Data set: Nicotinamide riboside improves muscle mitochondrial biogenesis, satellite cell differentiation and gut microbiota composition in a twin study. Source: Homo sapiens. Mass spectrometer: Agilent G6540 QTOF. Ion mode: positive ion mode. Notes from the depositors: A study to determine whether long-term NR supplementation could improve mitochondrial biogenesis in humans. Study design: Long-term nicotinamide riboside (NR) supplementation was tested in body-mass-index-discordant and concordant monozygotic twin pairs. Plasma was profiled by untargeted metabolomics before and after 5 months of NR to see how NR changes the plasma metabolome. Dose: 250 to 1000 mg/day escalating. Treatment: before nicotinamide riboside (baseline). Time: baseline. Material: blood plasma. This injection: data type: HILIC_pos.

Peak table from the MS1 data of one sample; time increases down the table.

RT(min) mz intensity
0.26 470.366 5.2e2
0.26 234.099 5.0e2
0.26 172.168 4.2e2
0.26 116.070 3.8e2
0.27 213.145 7.3e2
0.27 406.200 4.8e2
0.27 200.201 4.8e2
0.28 257.222 7.8e2
0.28 170.125 4.5e2
0.28 144.137 4.3e2
0.28 566.568 4.3e2
0.28 311.185 3.9e2
0.29 210.160 8.0e2
0.29 223.216 6.4e2
0.29 364.307 5.7e2
0.29 396.355 5.3e2
0.29 256.263 5.2e2
0.29 200.128 4.8e2
0.29 453.345 4.6e2
0.29 737.214 4.2e2
0.30 378.325 7.5e2
0.30 429.342 6.9e2
0.30 272.229 6.8e2
0.30 283.176 5.7e2
0.30 172.134 4.1e2
0.31 239.148 9.4e2
0.31 126.110 4.9e2
0.31 174.125 4.3e2
0.31 326.202 3.8e2
0.32 185.165 5.0e2
0.32 410.345 4.9e2
0.32 306.277 4.7e2
0.34 256.176 6.1e2
0.34 440.358 5.9e2
0.34 206.190 5.9e2
0.34 208.169 5.8e2
0.34 340.260 5.1e2
0.34 224.132 4.9e2
0.34 133.078 4.9e2
0.34 234.096 4.5e2
0.34 252.207 3.8e2
0.35 675.678 4.3e2
0.36 153.138 6.2e2
0.36 498.399 4.3e2
0.36 542.425 4.0e2
0.37 153.101 5.2e2
0.37 290.285 4.3e2
0.37 235.135 4.1e2
0.37 508.545 4.0e2
0.38 305.267 4.7e2
0.39 227.175 1.9e3
0.39 164.143 5.9e2
0.39 528.430 4.5e2
0.40 155.117 6.6e2
0.40 142.098 5.8e2
0.40 182.985 4.5e2
0.43 872.769 2.3e3
0.43 529.428 1.7e3
0.43 898.784 1.6e3
0.44 874.783 1.7e3
0.45 279.159 2.1e3
0.45 385.346 1.5e3
0.45 59.060 1.1e3
0.46 574.337 1.9e3
0.46 409.372 1.7e3
0.46 558.296 1.4e3
0.46 619.340 1.2e3
0.46 924.448 1.0e3
0.46 648.336 9.3e2
0.47 497.422 2.2e3
0.47 573.333 2.0e3
0.47 560.280 1.2e3
0.47 322.285 1.0e3
0.48 446.249 2.0e3
0.48 150.128 1.8e3
0.48 293.211 1.4e3
0.48 213.148 1.1e3
0.49 205.097 2.3e3
0.49 644.494 1.7e3
0.49 492.249 1.3e3
0.49 333.299 1.0e3
0.50 178.159 1.1e3
0.51 221.128 2.3e3
0.51 566.288 1.9e3
0.51 578.284 1.7e3
0.51 708.350 1.7e3
0.51 882.437 1.6e3
0.51 810.411 1.6e3
0.52 768.399 2.1e3
0.52 172.133 2.0e3
0.52 206.191 1.9e3
0.52 940.474 1.8e3
0.52 754.384 1.8e3
0.52 603.302 1.7e3
0.52 710.362 1.6e3
0.52 494.260 1.5e3
0.52 1012.498 1.5e3
0.52 766.389 1.3e3
0.52 391.284 1.3e3
0.52 483.244 1.2e3
